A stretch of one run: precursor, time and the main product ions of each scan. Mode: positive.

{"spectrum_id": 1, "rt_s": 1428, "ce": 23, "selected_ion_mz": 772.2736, "peak_list": [[221.0848, 1000], [173.8092, 962], [382.1622, 943], [138.9030, 940], [462.8296, 931], [569.9683, 917], [518.9666, 864], [367.7804, 854], [407.8502, 846], [325.2656, 840], [734.1951, 813]]}

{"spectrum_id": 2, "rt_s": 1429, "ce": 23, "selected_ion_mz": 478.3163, "peak_list": [[455.7547, 1000], [53.9259, 984], [114.0342, 984], [154.9651, 914]]}

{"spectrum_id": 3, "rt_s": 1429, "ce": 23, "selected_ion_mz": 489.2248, "peak_list": [[489.2249, 1000], [202.0895, 75], [450.8443, 56], [77.9805, 46], [178.8923, 46], [225.0589, 46]]}

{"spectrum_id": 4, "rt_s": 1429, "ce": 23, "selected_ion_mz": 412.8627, "peak_list": [[175.8784, 1000], [271.2069, 889], [383.1915, 872], [109.9026, 861], [61.0283, 841]]}

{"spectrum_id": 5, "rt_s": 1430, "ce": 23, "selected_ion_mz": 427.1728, "peak_list": [[427.1735, 1000], [274.2132, 212], [410.7122, 192], [100.8571, 188], [166.0851, 170], [357.6509, 167]]}

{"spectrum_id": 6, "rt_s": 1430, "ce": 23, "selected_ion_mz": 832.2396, "peak_list": [[355.0702, 1000], [221.0847, 259], [299.0617, 230], [429.0896, 216], [281.0508, 203], [415.0370, 175], [239.0955, 158], [225.0435, 125], [555.3164, 120], [261.2869, 116], [770.2954, 116], [824.9651, 110], [132.8937, 106], [171.9082, 103]]}

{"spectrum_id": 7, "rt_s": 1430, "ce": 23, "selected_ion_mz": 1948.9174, "peak_list": [[228.9659, 1000], [906.8717, 756], [1917.7145, 709], [1085.2328, 704], [198.4225, 660], [177.5457, 642], [1116.6282, 633], [379.2766, 597], [243.7111, 577]]}

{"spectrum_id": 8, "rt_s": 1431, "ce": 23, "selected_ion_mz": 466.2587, "peak_list": [[290.8213, 1000], [315.2854, 936], [59.9223, 907], [450.8014, 897], [94.0415, 858], [373.8796, 856], [181.0054, 791]]}

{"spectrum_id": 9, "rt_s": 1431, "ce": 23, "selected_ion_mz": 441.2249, "peak_list": [[441.2244, 1000], [228.9666, 42], [254.1269, 38], [221.2600, 36], [434.9748, 36], [123.8676, 32]]}

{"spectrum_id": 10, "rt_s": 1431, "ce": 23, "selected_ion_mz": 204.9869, "peak_list": [[204.9870, 1000], [202.0896, 202]]}

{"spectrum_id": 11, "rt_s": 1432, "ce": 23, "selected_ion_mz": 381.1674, "peak_list": [[381.1671, 1000], [292.3605, 63], [88.9783, 57], [306.9282, 57], [131.8747, 56]]}

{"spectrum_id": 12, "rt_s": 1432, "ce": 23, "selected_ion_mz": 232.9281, "peak_list": [[132.0643, 1000], [61.0295, 995], [109.0399, 988], [95.9069, 875]]}

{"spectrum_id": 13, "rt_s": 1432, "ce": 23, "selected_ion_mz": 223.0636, "peak_list": [[223.0632, 1000], [110.9616, 249]]}

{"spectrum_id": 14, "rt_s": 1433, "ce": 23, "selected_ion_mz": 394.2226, "peak_list": [[336.7711, 1000], [88.9782, 967], [346.2661, 751], [74.0871, 729], [213.1692, 717], [258.9497, 692], [101.9265, 690]]}

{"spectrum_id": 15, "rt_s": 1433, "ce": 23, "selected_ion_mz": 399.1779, "peak_list": [[399.1774, 1000], [228.9622, 33], [105.9596, 23], [247.8235, 21], [331.7675, 20], [357.2483, 19]]}

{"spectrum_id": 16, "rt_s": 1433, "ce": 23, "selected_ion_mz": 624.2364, "peak_list": [[303.0578, 1000], [109.9470, 705], [243.8744, 658], [472.5617, 653], [301.9788, 614], [427.7047, 566], [227.8185, 542]]}

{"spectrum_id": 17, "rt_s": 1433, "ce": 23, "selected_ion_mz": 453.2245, "peak_list": [[453.2260, 1000], [88.9782, 365], [335.7902, 365], [50.0099, 336], [392.7551, 298], [146.9483, 280]]}

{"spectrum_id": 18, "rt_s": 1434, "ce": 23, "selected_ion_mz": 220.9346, "peak_list": [[90.9766, 1000], [143.0855, 179], [116.8926, 158]]}

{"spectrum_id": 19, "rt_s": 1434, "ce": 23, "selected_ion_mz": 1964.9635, "peak_list": [[1027.0364, 1000], [294.7025, 852], [764.6887, 825], [240.7938, 768], [168.3703, 749], [337.7423, 739], [176.1179, 735], [197.2677, 729], [179.5436, 667]]}

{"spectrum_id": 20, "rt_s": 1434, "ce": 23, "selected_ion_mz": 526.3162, "peak_list": [[196.8355, 1000], [385.0809, 992], [359.8390, 944], [252.9086, 936], [386.9153, 906], [109.1345, 871], [274.1880, 869]]}

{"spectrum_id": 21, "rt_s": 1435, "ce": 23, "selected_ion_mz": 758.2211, "peak_list": [[299.0616, 1000], [429.0880, 595], [503.1078, 502], [355.0703, 410], [359.0284, 363], [415.0359, 325], [281.0510, 264], [239.0954, 164], [225.0435, 149], [167.0554, 128], [202.0894, 101], [221.0842, 97], [149.0449, 95], [341.0182, 86]]}

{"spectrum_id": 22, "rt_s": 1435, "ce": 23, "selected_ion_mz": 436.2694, "peak_list": [[341.1198, 1000], [127.9664, 889], [112.8707, 882], [397.9244, 856], [148.1830, 830], [217.0113, 777]]}

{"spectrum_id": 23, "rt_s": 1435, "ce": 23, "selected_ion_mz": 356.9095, "peak_list": [[123.8452, 1000], [319.7793, 952], [306.0945, 903], [103.9977, 873], [159.9502, 869], [109.1159, 778], [131.1264, 752]]}

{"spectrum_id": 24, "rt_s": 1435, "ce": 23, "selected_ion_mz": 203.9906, "peak_list": [[203.9906, 1000], [73.0566, 148], [54.9061, 144], [71.0632, 126]]}

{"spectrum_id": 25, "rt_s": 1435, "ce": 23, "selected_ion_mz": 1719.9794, "peak_list": [[203.0857, 1000], [421.6081, 198], [322.6451, 185], [193.1656, 184], [427.9313, 181], [1195.9001, 178], [595.2382, 178], [157.4951, 167], [168.6089, 166], [230.4884, 166], [259.1324, 165], [273.5131, 160]]}

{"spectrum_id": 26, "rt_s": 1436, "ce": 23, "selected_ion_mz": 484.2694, "peak_list": [[484.2752, 1000], [76.0718, 376], [228.8256, 363], [312.1729, 354], [228.9710, 350], [424.8526, 337], [203.1935, 309]]}

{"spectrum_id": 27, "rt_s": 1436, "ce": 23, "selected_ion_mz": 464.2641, "peak_list": [[184.9554, 1000], [206.1146, 987], [127.8289, 979], [203.9985, 884]]}

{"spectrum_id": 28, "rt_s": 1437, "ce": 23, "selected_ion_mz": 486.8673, "peak_list": [[215.9409, 1000], [445.1381, 933], [90.9139, 918], [59.9339, 914], [130.1254, 898], [290.1584, 890], [328.1728, 876]]}

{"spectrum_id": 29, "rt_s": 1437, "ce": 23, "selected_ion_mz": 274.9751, "peak_list": [[134.0989, 1000], [214.9184, 912], [83.0399, 774]]}

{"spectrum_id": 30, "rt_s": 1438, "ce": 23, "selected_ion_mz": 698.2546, "peak_list": [[295.1040, 1000], [239.0952, 778], [185.2188, 681], [506.7623, 620], [276.8624, 618], [264.2832, 602], [225.8979, 586], [320.1264, 575], [221.0841, 567], [214.8129, 548], [294.7090, 548], [395.3892, 548], [611.4620, 528], [257.9867, 521]]}

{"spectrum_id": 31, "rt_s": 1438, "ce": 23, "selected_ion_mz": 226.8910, "peak_list": [[226.8905, 1000], [109.9454, 683], [101.8730, 682], [83.0203, 582]]}

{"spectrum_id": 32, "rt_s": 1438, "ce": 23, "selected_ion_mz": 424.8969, "peak_list": [[139.9941, 1000], [98.0411, 979], [164.8853, 907]]}

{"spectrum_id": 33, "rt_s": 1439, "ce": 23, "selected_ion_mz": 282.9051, "peak_list": [[228.1756, 1000], [55.8917, 993], [162.1983, 979]]}

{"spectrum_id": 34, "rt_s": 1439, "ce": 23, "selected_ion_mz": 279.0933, "peak_list": [[279.0937, 1000], [230.0501, 107], [67.9346, 80]]}

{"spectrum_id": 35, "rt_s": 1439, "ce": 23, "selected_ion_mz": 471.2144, "peak_list": [[202.0779, 1000], [471.2154, 823], [79.0187, 200], [309.9314, 179], [249.3159, 173], [341.8012, 168], [64.9401, 167], [57.0087, 152], [200.1424, 139], [299.2690, 130]]}

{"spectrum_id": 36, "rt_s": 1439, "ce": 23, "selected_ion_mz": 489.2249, "peak_list": [[489.2252, 1000], [202.0778, 291], [228.9659, 80], [165.1912, 75], [185.9204, 56], [298.8970, 55], [194.0149, 54]]}

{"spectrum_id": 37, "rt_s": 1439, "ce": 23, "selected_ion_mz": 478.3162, "peak_list": [[202.0778, 1000], [228.9728, 425], [368.7089, 179], [378.0060, 140], [420.9439, 136], [451.1689, 133], [331.7323, 122], [217.0751, 122]]}

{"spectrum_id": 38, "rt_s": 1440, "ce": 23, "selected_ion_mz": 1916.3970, "peak_list": [[202.0777, 1000], [228.9645, 467], [443.0912, 229], [229.6843, 215], [700.2094, 213], [1656.2352, 207], [244.0273, 206], [1388.6244, 206], [235.7474, 198], [1499.1104, 196], [1772.8964, 193], [583.1063, 184], [652.6099, 179], [555.5752, 176]]}

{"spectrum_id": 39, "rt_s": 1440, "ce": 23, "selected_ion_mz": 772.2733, "peak_list": [[202.0779, 1000], [203.0850, 181], [388.8295, 159], [707.6238, 146], [463.9199, 141], [179.0651, 135], [184.0356, 133]]}

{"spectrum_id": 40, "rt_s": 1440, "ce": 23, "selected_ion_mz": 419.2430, "peak_list": [[202.0776, 1000], [221.8678, 177], [186.0410, 164], [364.2114, 143], [120.9697, 143]]}

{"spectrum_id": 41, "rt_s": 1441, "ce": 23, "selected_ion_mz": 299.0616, "peak_list": [[202.0780, 1000], [225.1271, 278], [203.0827, 221], [228.9646, 160], [96.0442, 153], [104.8683, 148], [168.9369, 141]]}

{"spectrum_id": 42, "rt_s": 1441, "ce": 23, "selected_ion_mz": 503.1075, "peak_list": [[202.0779, 1000], [299.0613, 572], [415.0370, 501], [359.0289, 259], [281.0492, 197], [437.1400, 179], [140.9456, 177], [203.0823, 170], [104.0146, 168], [206.1177, 156], [260.2906, 153], [156.0526, 152]]}

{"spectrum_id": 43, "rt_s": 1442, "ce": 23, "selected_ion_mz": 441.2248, "peak_list": [[441.2245, 1000], [276.8224, 48], [428.0108, 44], [319.8238, 41], [130.0267, 40], [152.8438, 38], [123.0300, 38], [273.7472, 37], [399.2135, 37]]}

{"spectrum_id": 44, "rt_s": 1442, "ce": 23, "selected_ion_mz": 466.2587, "peak_list": [[202.0897, 1000], [227.8128, 646], [309.3144, 566], [186.9142, 542], [77.8939, 517]]}

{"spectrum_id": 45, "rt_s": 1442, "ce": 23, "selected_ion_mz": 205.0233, "peak_list": [[205.0234, 1000], [88.9782, 214], [55.0065, 98], [97.8764, 88]]}

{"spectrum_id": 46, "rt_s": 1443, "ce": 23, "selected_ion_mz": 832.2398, "peak_list": [[355.0700, 1000], [299.0619, 213], [202.0895, 199], [429.0912, 191], [221.0848, 174], [281.0527, 159], [239.0943, 157], [415.0387, 152], [225.0428, 120], [107.9671, 116], [228.9688, 105], [239.1319, 100], [400.9434, 97], [218.1709, 95]]}

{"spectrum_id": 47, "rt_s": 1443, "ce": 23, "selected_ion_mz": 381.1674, "peak_list": [[381.1673, 1000], [95.7900, 65], [158.4498, 58], [101.0820, 54], [64.7048, 53], [77.6125, 52], [75.5274, 52], [148.1125, 51], [63.5259, 51], [81.5953, 47], [90.5548, 46]]}

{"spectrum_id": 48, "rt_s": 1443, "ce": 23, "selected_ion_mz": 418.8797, "peak_list": [[78.9951, 1000], [374.2122, 952], [273.7518, 893], [67.0783, 891], [138.0332, 847], [92.0773, 839], [357.7602, 838]]}

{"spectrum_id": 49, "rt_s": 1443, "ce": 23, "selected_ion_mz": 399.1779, "peak_list": [[399.1776, 1000], [381.9270, 24], [68.0046, 22], [53.9760, 22], [139.0867, 20], [218.8790, 20]]}

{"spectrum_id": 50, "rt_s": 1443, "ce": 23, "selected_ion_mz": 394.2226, "peak_list": [[228.9709, 1000], [119.8503, 953], [258.0890, 871], [62.9036, 862], [228.9585, 860], [340.3770, 841], [182.9094, 806], [94.9770, 802], [181.0186, 776]]}

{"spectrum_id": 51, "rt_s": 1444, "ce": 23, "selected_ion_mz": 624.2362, "peak_list": [[356.3911, 1000], [450.4918, 982], [514.5665, 951], [229.7584, 938], [193.0889, 919], [352.7462, 906], [261.9884, 889]]}

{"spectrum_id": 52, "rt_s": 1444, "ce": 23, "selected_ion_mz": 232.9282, "peak_list": [[202.0897, 1000], [88.9783, 730], [203.0704, 545], [154.0185, 542], [228.9644, 515], [102.0794, 467], [157.0686, 465]]}

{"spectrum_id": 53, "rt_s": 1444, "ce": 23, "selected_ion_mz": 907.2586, "peak_list": [[429.0903, 1000], [107.9669, 708], [357.0310, 659], [355.0720, 650], [277.0439, 643], [143.0788, 627], [214.0276, 610], [703.5162, 599], [147.8237, 598], [225.1638, 577], [218.9066, 548]]}

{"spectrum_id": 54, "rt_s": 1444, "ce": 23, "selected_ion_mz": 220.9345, "peak_list": [[90.9766, 1000], [88.9781, 251], [137.0423, 212], [149.0397, 198], [99.9566, 186], [94.0202, 186], [204.1911, 180]]}

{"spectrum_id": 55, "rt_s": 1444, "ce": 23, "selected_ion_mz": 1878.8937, "peak_list": [[1685.3615, 1000], [524.5408, 867], [162.5733, 861], [187.9689, 857], [389.6628, 842], [863.0502, 780], [172.4158, 752]]}

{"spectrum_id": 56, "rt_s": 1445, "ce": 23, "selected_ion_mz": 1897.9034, "peak_list": [[1042.0575, 1000], [1380.4215, 872], [244.9126, 800], [493.0198, 791], [1360.0409, 790], [986.0803, 783], [303.9356, 782], [530.9819, 782], [167.1398, 771], [212.4928, 729], [241.6705, 709], [311.7031, 702], [597.2744, 700], [156.8872, 668]]}

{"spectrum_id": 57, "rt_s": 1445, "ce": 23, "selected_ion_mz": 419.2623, "peak_list": [[228.9741, 1000], [228.9594, 795], [87.9822, 502], [133.1077, 451], [251.2554, 448], [280.9636, 433], [371.7333, 422], [54.0653, 407], [174.9359, 400], [75.9825, 398], [293.9244, 374]]}

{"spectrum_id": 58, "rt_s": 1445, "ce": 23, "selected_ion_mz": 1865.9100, "peak_list": [[1686.7668, 1000], [1844.0884, 979], [626.5382, 965], [212.8465, 918], [233.5433, 887], [452.5526, 873], [260.5285, 865], [363.2024, 863], [924.9977, 862], [284.0312, 860], [302.5207, 792], [208.0426, 786], [218.0240, 763]]}

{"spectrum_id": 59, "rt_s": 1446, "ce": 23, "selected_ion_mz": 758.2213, "peak_list": [[299.0619, 1000], [503.1065, 578], [429.0887, 455], [355.0692, 439], [415.0364, 385], [281.0508, 341], [359.0285, 278], [239.0952, 144], [221.0847, 131], [167.0556, 104], [149.0449, 104], [225.0432, 103], [758.2177, 72], [341.0186, 69]]}

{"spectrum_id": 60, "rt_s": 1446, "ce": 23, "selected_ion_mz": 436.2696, "peak_list": [[179.1388, 1000], [365.8075, 876], [247.7927, 857], [234.8882, 835], [160.1648, 831], [50.9478, 822], [193.7782, 769], [153.0481, 747]]}

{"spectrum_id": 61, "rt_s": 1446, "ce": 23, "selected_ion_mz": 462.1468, "peak_list": [[457.6954, 1000], [154.1110, 934], [93.1133, 888], [118.0527, 818], [50.0251, 802]]}

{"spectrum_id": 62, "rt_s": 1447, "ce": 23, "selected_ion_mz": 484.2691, "peak_list": [[484.2756, 1000], [305.2408, 303], [198.8305, 298], [173.9373, 282], [71.9323, 267], [93.8924, 249]]}

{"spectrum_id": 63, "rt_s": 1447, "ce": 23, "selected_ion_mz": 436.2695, "peak_list": [[168.9323, 1000], [417.2575, 989], [432.2114, 937], [75.0259, 842]]}

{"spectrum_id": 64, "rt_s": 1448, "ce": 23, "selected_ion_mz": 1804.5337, "peak_list": [[1676.2888, 1000], [531.7726, 956], [1548.7950, 936], [1693.5117, 849], [901.6951, 700], [226.1122, 692], [161.5133, 673], [797.5037, 629], [351.4494, 620]]}

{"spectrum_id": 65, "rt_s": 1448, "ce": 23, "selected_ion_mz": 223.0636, "peak_list": [[223.0638, 1000], [74.7600, 135], [214.2999, 133], [144.6636, 132], [79.8130, 129], [113.8392, 124], [218.2819, 121], [87.2677, 120], [198.5013, 118], [92.3554, 117]]}

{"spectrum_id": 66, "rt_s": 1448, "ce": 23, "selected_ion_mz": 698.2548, "peak_list": [[239.0953, 1000], [80.9481, 694], [584.5060, 626], [125.1271, 579], [445.3074, 556], [535.1121, 531], [88.0952, 521], [135.9472, 477], [160.1593, 467]]}

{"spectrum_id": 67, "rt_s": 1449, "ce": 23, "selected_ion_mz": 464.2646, "peak_list": [[228.9666, 1000], [202.0895, 366], [86.8818, 237], [98.9934, 231], [301.2079, 195], [91.0167, 195], [71.0074, 187], [298.9766, 185], [295.3480, 175]]}

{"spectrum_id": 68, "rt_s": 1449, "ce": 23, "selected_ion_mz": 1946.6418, "peak_list": [[758.7920, 1000], [345.3672, 925], [810.6554, 904], [954.5162, 816], [876.0420, 811], [267.2539, 809], [480.5927, 809], [646.1114, 803]]}

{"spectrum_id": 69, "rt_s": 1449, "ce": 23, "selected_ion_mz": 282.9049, "peak_list": [[111.0904, 1000], [69.0910, 943], [99.9619, 941]]}

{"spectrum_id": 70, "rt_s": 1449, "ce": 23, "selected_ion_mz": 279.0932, "peak_list": [[279.0931, 1000], [229.8257, 95], [51.9103, 82], [52.9109, 81]]}

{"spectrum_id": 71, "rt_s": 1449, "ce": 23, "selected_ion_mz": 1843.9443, "peak_list": [[443.8081, 1000], [756.8989, 990], [1535.6348, 986], [391.3237, 944], [637.1415, 926], [217.2021, 905], [234.4538, 875], [874.9996, 870], [321.4127, 861], [853.8531, 855], [186.0482, 786], [182.5916, 774]]}

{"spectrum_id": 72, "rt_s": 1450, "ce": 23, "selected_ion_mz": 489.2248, "peak_list": [[489.2245, 1000], [400.9850, 79], [228.9706, 58], [329.7797, 54], [230.7654, 53], [246.7427, 51], [99.0448, 49]]}

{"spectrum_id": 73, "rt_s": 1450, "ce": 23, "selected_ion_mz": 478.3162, "peak_list": [[228.9639, 1000], [83.1102, 287], [401.4594, 245], [377.1395, 241], [192.8422, 233], [287.8130, 232]]}

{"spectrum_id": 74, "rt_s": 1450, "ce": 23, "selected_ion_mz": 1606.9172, "peak_list": [[154.3499, 1000], [1429.4753, 909], [1540.2333, 872], [768.1589, 828], [1473.0494, 821], [789.6526, 769], [292.2472, 752], [179.5157, 730], [229.0204, 695]]}

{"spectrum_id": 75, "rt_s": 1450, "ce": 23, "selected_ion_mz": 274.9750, "peak_list": [[226.7730, 1000], [56.0683, 950], [67.0030, 946], [146.1882, 910], [177.8168, 835], [75.0872, 831]]}

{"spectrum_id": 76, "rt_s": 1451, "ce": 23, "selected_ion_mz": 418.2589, "peak_list": [[102.9828, 1000], [116.9160, 947], [96.8652, 945], [78.9157, 935], [72.0185, 876], [116.9898, 857]]}

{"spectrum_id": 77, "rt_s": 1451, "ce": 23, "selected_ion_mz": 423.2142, "peak_list": [[423.2139, 1000], [298.9899, 61], [245.1036, 59], [180.8603, 58]]}

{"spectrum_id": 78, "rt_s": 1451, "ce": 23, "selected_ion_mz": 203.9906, "peak_list": [[203.9905, 1000], [88.9782, 188], [50.9582, 163], [63.0657, 161], [186.9945, 147], [51.0047, 137]]}

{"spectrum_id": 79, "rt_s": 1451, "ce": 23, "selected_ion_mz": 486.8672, "peak_list": [[405.2083, 1000], [124.1222, 948], [145.1476, 932], [88.8912, 853], [260.7249, 793]]}

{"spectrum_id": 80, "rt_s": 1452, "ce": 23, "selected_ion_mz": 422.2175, "peak_list": [[290.3246, 1000], [62.9082, 946], [169.0251, 913], [352.7672, 866], [345.3562, 852]]}

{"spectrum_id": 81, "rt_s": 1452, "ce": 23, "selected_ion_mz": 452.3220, "peak_list": [[88.9783, 1000], [259.0752, 855], [122.9795, 803], [149.8448, 799]]}

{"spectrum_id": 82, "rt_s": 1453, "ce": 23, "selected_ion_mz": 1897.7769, "peak_list": [[181.9337, 1000], [332.9578, 855]]}

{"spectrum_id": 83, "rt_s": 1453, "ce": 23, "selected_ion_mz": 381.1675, "peak_list": [[381.1671, 1000], [228.9624, 84], [233.1816, 64], [231.0695, 64], [208.1597, 62], [265.2873, 56], [115.1170, 55], [361.2125, 55], [269.8678, 52], [172.1162, 52]]}

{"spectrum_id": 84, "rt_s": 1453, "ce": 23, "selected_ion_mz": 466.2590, "peak_list": [[228.9658, 1000], [225.1961, 767], [63.9523, 744], [77.9075, 739], [301.9626, 699], [382.1838, 648], [122.1460, 644], [325.8410, 642], [62.9920, 608]]}

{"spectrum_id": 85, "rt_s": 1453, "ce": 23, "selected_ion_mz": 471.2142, "peak_list": [[471.2158, 1000], [274.2253, 204], [158.0391, 161], [370.8362, 158], [405.1738, 151], [75.1000, 146], [228.9576, 143], [164.0571, 125]]}

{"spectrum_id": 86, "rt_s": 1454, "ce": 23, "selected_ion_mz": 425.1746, "peak_list": [[425.1755, 1000], [102.0201, 328], [290.7709, 319]]}

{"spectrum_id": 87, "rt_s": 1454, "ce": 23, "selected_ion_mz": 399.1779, "peak_list": [[399.1776, 1000], [382.1782, 26], [237.0168, 24], [185.9992, 24], [84.8686, 23], [52.0538, 23], [236.1904, 22], [306.8250, 21]]}

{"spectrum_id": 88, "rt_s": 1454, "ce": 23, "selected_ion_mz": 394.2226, "peak_list": [[108.5363, 1000], [53.0686, 997], [161.2655, 993], [237.3720, 921], [180.5158, 909], [228.9576, 880], [51.2595, 856], [55.5293, 817], [52.7148, 744]]}

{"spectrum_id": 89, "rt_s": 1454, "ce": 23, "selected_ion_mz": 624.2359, "peak_list": [[611.3886, 1000], [373.9717, 966], [228.9684, 915], [147.1711, 904]]}

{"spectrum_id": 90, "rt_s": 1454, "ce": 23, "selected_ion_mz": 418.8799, "peak_list": [[202.0896, 1000], [283.2598, 531], [98.9594, 480], [124.1012, 444], [227.9006, 443], [233.2324, 430], [189.1506, 427]]}

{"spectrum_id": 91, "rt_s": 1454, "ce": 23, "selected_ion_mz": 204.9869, "peak_list": [[204.9868, 1000], [202.0774, 571], [88.9781, 143], [72.9849, 108], [65.0624, 94], [83.8786, 92], [47.9665, 84]]}

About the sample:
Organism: Homo sapiens
Instrument: Thermo Orbitrap Exploris 240
Time: 72 hours post infection
Treatment: HCMV infection (TB40/E-GFP)
Material: cultured fibroblast cells
Strain: HFF-hTERT fibroblasts
This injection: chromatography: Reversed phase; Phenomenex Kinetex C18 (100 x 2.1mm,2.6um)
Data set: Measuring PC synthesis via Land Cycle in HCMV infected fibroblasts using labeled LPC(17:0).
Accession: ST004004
